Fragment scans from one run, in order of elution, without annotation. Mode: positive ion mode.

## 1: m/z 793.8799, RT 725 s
m/e:
117.0947, 409.2703, 453.2954, 467.3098, 482.3158, 496.3336, 744.8453, 745.1819, 745.5099, 793.8790
intensity:
6.5, 5.5, 4.9, 5.6, 5.7, 5.0, 11.0, 11.6, 6.4, 100.0

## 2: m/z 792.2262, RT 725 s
m/e:
117.0953, 157.1255, 175.1362, 453.2948, 467.3085, 482.3175, 679.4567, 744.8447, 745.1805, 745.5182
intensity:
79.5, 57.9, 64.2, 56.9, 54.4, 51.2, 51.0, 89.8, 100.0, 63.5

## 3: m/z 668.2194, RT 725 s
m/e:
389.2474, 409.2654, 438.2872, 447.2878, 467.3108, 496.3288, 554.3736, 648.6896, 665.9578, 666.2084
intensity:
79.2, 85.1, 92.8, 99.0, 100.0, 86.2, 74.4, 74.0, 76.7, 94.0

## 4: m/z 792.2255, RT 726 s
m/e:
117.0950, 175.1358, 424.2732, 467.3137, 496.3312, 511.3372, 540.3580, 737.5061, 744.8437, 745.1805
intensity:
100.0, 81.6, 72.2, 77.7, 69.4, 68.4, 68.5, 72.9, 77.1, 95.3

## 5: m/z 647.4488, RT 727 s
m/e:
117.0948, 438.2917, 467.3146, 496.3308, 525.3558, 554.3784, 644.9285, 645.1849, 645.4326, 645.6873
intensity:
32.3, 34.1, 37.8, 38.1, 41.6, 34.7, 68.8, 100.0, 85.1, 38.1

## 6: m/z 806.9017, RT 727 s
m/e:
115.0798, 117.0947, 175.1350, 417.2683, 438.2912, 475.3083, 504.3299, 505.3372, 533.3519, 562.3713
intensity:
54.4, 100.0, 51.0, 46.8, 49.7, 66.8, 50.0, 53.8, 52.5, 47.7

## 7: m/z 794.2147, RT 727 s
m/e:
424.2739, 438.2908, 453.2964, 467.3103, 482.3168, 540.3553, 744.8432, 745.1815, 745.5178, 794.2150
intensity:
8.6, 6.2, 7.2, 6.8, 6.7, 6.0, 10.9, 12.2, 7.1, 100.0

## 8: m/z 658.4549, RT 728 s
m/e:
117.0947, 157.1261, 409.2694, 438.2899, 447.2945, 467.3087, 496.3289, 525.3513, 554.3696, 583.3890
intensity:
64.9, 46.5, 69.2, 68.5, 59.7, 100.0, 67.2, 67.3, 53.2, 56.5

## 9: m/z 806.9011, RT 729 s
m/e:
117.0944, 175.1372, 233.1786, 417.2662, 446.2900, 475.3121, 504.3297, 505.3344, 533.3481, 621.4202
intensity:
98.6, 100.0, 79.6, 70.0, 79.5, 88.8, 71.6, 71.4, 75.7, 68.6

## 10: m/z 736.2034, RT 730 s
m/e:
117.0946, 175.1364, 389.2522, 409.2698, 438.2886, 447.2943, 467.3102, 496.3304, 505.3374, 621.4202
intensity:
100.0, 97.9, 79.2, 66.2, 68.1, 75.9, 98.4, 71.6, 63.4, 81.0

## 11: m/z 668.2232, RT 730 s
m/e:
380.2521, 389.2469, 409.2727, 438.2870, 447.2932, 467.3168, 525.3489, 648.4374, 648.6906, 666.2077
intensity:
70.4, 66.0, 73.7, 62.6, 86.4, 74.1, 100.0, 70.0, 82.9, 66.4

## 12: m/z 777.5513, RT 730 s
m/e:
99.0842, 117.0943, 431.2843, 438.2888, 460.3049, 467.3099, 496.3314, 774.2042, 774.5323, 774.8618
intensity:
41.3, 39.8, 48.5, 53.9, 66.3, 40.8, 41.1, 75.4, 100.0, 84.7

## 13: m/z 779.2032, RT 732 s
m/e:
117.0948, 409.2671, 438.2926, 460.3047, 489.3269, 759.5222, 759.8554, 760.1926, 776.7759, 779.2049
intensity:
8.8, 6.4, 6.6, 7.1, 7.6, 11.1, 8.3, 6.3, 6.1, 100.0

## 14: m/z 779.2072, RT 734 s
m/e:
99.0849, 117.0948, 175.1374, 409.2705, 460.3038, 737.5023, 759.5192, 759.8607, 760.1904, 779.2065
intensity:
15.3, 11.0, 6.6, 8.0, 7.1, 7.2, 8.9, 12.6, 7.6, 100.0

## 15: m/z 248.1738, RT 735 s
m/e:
83.0639, 107.0652, 124.0911, 125.0931, 148.0907, 149.0943, 165.1169, 189.1168
intensity:
7.3, 5.6, 100.0, 6.4, 36.9, 8.3, 11.2, 3.0

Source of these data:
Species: Mus musculus
MS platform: impact
Sample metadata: latitude and longitude as deposited: 32.84 N, 117.26 W; health: Chagas disease (infected); treatment: Trypanosoma cruzi infection (CL+Luc); extract: 50% methanol; infection phase: post; material: feces; time: day 17 post-infection; method: LC-MS C18 positive ESI, maXis Impact
Repository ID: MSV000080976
